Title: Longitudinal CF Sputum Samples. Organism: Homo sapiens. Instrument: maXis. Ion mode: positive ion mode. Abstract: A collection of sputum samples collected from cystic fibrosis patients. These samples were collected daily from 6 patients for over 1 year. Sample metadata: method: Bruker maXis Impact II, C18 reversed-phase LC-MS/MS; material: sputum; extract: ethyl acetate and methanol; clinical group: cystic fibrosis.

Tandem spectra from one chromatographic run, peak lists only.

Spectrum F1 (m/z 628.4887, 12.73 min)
[109.0992 7]
[123.0395 8]
[137.0977 9]
[165.0465 7]
[186.1222 5]
[209.0713 6]
[239.1967 6]
[241.0689 7]
[339.1450 6]
[341.1641 6]
[361.2043 5]
[368.1823 5]
[373.2299 6]
[465.2902 5]
[498.2822 6]
[560.5040 100]
[561.5051 54]
[562.5086 10]

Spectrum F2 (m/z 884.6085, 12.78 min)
[184.0727 34]
[185.0768 6]
[190.1130 7]
[284.0388 5]
[337.1614 5]
[349.1613 8]
[349.1969 5]
[349.2268 6]
[365.1943 7]
[457.2282 5]
[513.2936 5]
[540.5296 5]
[550.3311 5]
[796.4931 7]
[880.7202 10]
[881.7158 11]
[882.7303 10]
[884.6039 100]

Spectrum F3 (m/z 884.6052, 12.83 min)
[123.0407 7]
[127.1112 7]
[184.0711 58]
[241.1430 8]
[275.1205 8]
[283.0176 10]
[311.1573 7]
[367.2092 8]
[443.2147 9]
[726.4924 8]
[746.4834 10]
[798.5071 7]
[811.6069 7]
[880.7124 19]
[881.6961 10]
[882.4773 7]
[882.7316 8]
[884.6069 100]

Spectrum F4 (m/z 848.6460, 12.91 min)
[146.9806 7]
[184.0728 100]
[185.0754 7]
[641.5835 3]
[643.5865 3]
[663.5615 5]
[723.4850 3]
[787.5660 11]
[788.5664 8]
[789.5828 9]
[790.5760 8]
[791.5824 6]
[792.5881 6]
[846.6295 23]
[848.6466 19]

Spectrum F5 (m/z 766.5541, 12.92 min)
[120.9663 17]
[146.9806 20]
[164.0080 49]
[184.0731 100]
[185.0742 24]
[186.0793 7]
[563.5367 10]
[603.5488 8]
[605.5499 13]
[625.5176 10]
[627.5274 20]
[707.4893 9]
[709.5048 20]
[711.5215 12]
[711.5600 8]
[724.5006 8]
[725.4965 9]
[766.5627 13]

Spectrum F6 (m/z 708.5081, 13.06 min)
[175.1075 5]
[177.1613 7]
[184.0732 73]
[185.0730 9]
[186.0774 9]
[209.0818 6]
[319.1987 6]
[407.2805 7]
[495.2653 61]
[496.2632 16]
[551.3265 70]
[552.3320 26]
[607.3893 100]
[608.3937 18]
[609.3895 12]
[663.4536 73]
[664.4517 39]
[665.4678 7]

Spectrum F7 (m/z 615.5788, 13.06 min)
[109.0986 10]
[125.0749 7]
[137.0563 9]
[140.0846 11]
[195.0969 11]
[211.0921 8]
[248.1927 13]
[266.1382 9]
[277.0948 8]
[295.1148 7]
[307.1498 7]
[309.1775 11]
[313.1580 7]
[531.3192 8]
[553.4222 10]
[600.5242 7]
[613.3424 10]
[615.5803 100]

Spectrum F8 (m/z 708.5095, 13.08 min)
[184.0731 38]
[185.0744 7]
[198.0604 5]
[379.1743 4]
[439.1996 12]
[495.2638 49]
[496.2756 13]
[551.3294 100]
[552.3313 27]
[553.3439 7]
[564.5396 5]
[607.3893 93]
[608.3959 49]
[609.3951 12]
[663.4517 75]
[664.4590 31]
[665.4583 8]
[706.5905 6]

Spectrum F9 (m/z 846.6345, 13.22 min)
[123.1186 5]
[146.9819 11]
[184.0730 100]
[185.0752 6]
[641.5887 9]
[643.5883 4]
[661.5449 4]
[663.5748 4]
[665.5781 4]
[785.5438 4]
[786.5293 3]
[787.5588 29]
[788.5594 14]
[789.5719 21]
[790.5767 10]
[791.5837 7]
[844.6168 6]
[846.6329 47]

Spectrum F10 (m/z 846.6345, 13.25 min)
[146.9790 12]
[184.0732 100]
[184.1082 3]
[185.0748 8]
[605.5469 4]
[663.5682 5]
[664.5634 4]
[785.5384 6]
[786.5505 7]
[787.5552 23]
[788.5659 15]
[789.5735 21]
[790.5803 5]
[791.6060 5]
[844.6183 8]
[846.6350 33]

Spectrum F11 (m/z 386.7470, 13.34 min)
[137.0617 8]
[165.0203 9]
[179.0287 9]
[183.0270 11]
[184.0727 100]
[196.9272 12]
[247.1260 11]
[256.0033 75]
[257.0079 16]
[264.2667 10]
[274.0114 24]
[279.1325 13]
[316.7922 11]
[321.6854 9]
[328.1944 9]
[356.2289 10]
[365.2323 12]
[375.2101 9]

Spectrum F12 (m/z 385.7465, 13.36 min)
[86.1009 9]
[123.0390 10]
[139.0848 11]
[184.0726 100]
[214.9391 11]
[236.2357 10]
[237.9874 9]
[256.0050 59]
[256.1378 9]
[258.0021 11]
[263.9743 9]
[264.2684 16]
[274.0112 22]
[356.2290 18]
[357.2245 9]
[365.2375 15]
[373.2758 8]
[374.7384 9]

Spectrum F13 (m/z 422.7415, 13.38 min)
[95.0849 21]
[163.0151 39]
[174.9898 29]
[184.0764 17]
[195.0672 17]
[216.9734 17]
[226.9433 24]
[283.1011 17]
[288.1435 16]
[319.7379 16]
[327.1643 16]
[335.1649 100]
[336.1705 28]
[338.1806 21]
[339.2157 25]
[343.1929 24]
[353.1768 18]
[355.1889 78]

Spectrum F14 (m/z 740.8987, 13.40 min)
[86.0976 12]
[129.1031 36]
[136.0721 13]
[184.0727 77]
[361.2744 27]
[362.2791 22]
[378.2791 14]
[531.4726 12]
[544.3217 16]
[601.5204 16]
[603.5336 100]
[605.5468 13]
[663.3619 12]
[671.3770 19]
[716.3633 13]
[728.8990 13]
[738.8524 11]
[740.8981 67]

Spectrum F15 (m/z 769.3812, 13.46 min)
[86.0976 14]
[110.0728 12]
[120.0795 16]
[129.1014 12]
[136.0739 18]
[184.0730 100]
[337.2733 14]
[341.2990 15]
[605.5469 11]
[627.5325 49]
[628.5368 25]
[629.5425 24]
[630.5582 13]
[631.5601 16]
[765.6984 12]
[766.3820 13]
[766.4221 26]
[767.3987 17]

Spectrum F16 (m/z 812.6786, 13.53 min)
[184.0729 100]
[274.0943 4]
[606.5743 4]
[627.5352 5]
[628.5380 6]

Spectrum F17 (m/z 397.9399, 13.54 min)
[110.0715 87]
[120.0798 100]
[129.1006 15]
[138.0676 14]
[225.0970 21]
[231.1234 46]
[242.1243 14]
[249.0990 17]
[255.9982 22]
[264.2700 14]
[267.1114 21]
[274.0115 13]
[275.1228 13]
[284.1330 14]
[351.1538 14]
[379.1757 21]
[388.1849 13]
[395.2021 17]

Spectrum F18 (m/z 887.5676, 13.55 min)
[120.0818 24]
[337.2757 13]
[341.3036 14]
[417.1766 16]
[605.5605 18]
[626.5167 19]
[627.5358 100]
[628.5356 31]
[629.5483 59]
[630.5494 18]
[769.8886 12]
[774.7260 12]
[830.3051 13]
[849.0049 12]
[871.2482 13]
[874.5506 12]
[876.4216 15]
[884.7700 13]

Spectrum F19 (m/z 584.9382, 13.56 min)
[136.0753 100]
[157.1105 24]
[175.1253 24]
[182.0804 17]
[217.1318 48]
[341.1855 21]
[363.2198 66]
[417.2595 56]
[442.8811 34]
[443.5378 17]
[475.5655 26]
[479.9272 17]
[562.8259 22]
[567.3549 24]
[571.0593 20]
[575.5576 22]
[576.5687 21]
[582.9717 23]

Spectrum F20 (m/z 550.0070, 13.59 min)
[115.9573 97]
[133.9679 100]
[133.9976 56]
[150.9801 62]
[151.9772 70]
[166.9397 65]
[322.9287 56]
[357.7833 52]
[361.2797 57]
[383.4721 53]
[461.9702 55]
[470.9791 64]
[482.1119 59]
[484.5868 55]
[508.9867 94]
[509.4931 55]
[516.9395 67]
[532.3179 61]

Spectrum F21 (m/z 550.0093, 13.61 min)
[110.0698 44]
[115.9580 55]
[116.0689 21]
[131.9736 48]
[133.9700 100]
[151.9806 27]
[166.9411 38]
[184.9556 19]
[345.9459 22]
[465.2334 20]
[470.9890 19]
[496.4786 19]
[508.9802 39]
[518.9924 19]
[526.5066 29]
[526.9921 87]
[527.4963 42]
[528.4902 26]

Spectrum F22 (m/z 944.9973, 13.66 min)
[135.0029 43]
[136.0741 25]
[468.5083 29]
[498.7539 25]
[515.1768 23]
[544.4755 18]
[574.2120 20]
[584.8381 20]
[597.6577 25]
[663.8874 18]
[674.9747 21]
[698.9930 18]
[740.4201 26]
[759.8482 18]
[809.7283 20]
[846.0839 26]
[922.9960 24]
[944.9982 100]

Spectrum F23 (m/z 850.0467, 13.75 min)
[110.0716 9]
[149.1300 8]
[156.9877 8]
[521.3253 7]
[532.8907 8]
[544.8888 8]
[554.8414 8]
[567.8435 7]
[568.6904 8]
[610.7134 8]
[614.8070 11]
[643.7829 7]
[645.7844 12]
[682.4907 8]
[683.6879 8]
[694.7358 8]
[699.2852 8]
[807.9994 100]

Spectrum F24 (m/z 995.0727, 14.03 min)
[606.7556 7]
[634.7607 10]
[700.6652 5]
[745.8893 7]
[752.7460 6]
[756.8026 6]
[768.8163 8]
[833.8956 7]
[860.1124 6]
[892.7533 11]
[922.0154 100]
[922.0865 13]
[923.0098 18]
